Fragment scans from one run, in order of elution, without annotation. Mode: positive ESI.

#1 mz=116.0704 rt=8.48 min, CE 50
# over 60%
70.0650
# 5 to 25%
116.0705

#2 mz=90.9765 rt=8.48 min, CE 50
# over 60%
44.9925, 46.2885, 51.0880, 52.3383

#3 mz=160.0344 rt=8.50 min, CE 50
# over 60%
160.0341
# 25 to 60%
50.6029, 58.6641, 62.6412, 63.2128, 68.9322, 79.2663, 89.3034, 95.3124

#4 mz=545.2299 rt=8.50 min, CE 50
# over 60%
545.2294
# 25 to 60%
406.2065
# 5 to 25%
181.2329, 293.1205, 426.7299

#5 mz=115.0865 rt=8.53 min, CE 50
# over 60%
70.0650
# 5 to 25%
115.0868
# up to 5%
97.0764

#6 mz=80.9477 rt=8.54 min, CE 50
# over 60%
80.9475
# 5 to 25%
47.3598, 54.0340, 58.1003, 60.7505

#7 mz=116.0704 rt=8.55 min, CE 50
# over 60%
70.0650
# 5 to 25%
116.0705

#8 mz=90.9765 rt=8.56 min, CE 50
# over 60%
53.9360, 73.7371

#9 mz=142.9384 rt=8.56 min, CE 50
# over 60%
44.0495, 86.0965
# 25 to 60%
40.9382, 62.8871, 69.8907, 72.0811

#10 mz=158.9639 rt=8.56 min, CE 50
# over 60%
48.1633, 72.1935, 72.6339, 90.9767, 97.2651, 112.6460
# 25 to 60%
44.0800, 123.7631

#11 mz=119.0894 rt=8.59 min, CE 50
# over 60%
73.0842
# 25 to 60%
72.0808
# 5 to 25%
73.0792, 91.0541

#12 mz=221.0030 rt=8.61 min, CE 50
# over 60%
86.0965, 110.0715, 132.9871, 176.0816
# 25 to 60%
72.0809, 84.0447, 148.0871, 182.0879, 215.7710

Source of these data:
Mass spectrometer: Thermo Orbitrap Exploris 240
Run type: pooled QC
This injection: material: Bacterial cells
Study: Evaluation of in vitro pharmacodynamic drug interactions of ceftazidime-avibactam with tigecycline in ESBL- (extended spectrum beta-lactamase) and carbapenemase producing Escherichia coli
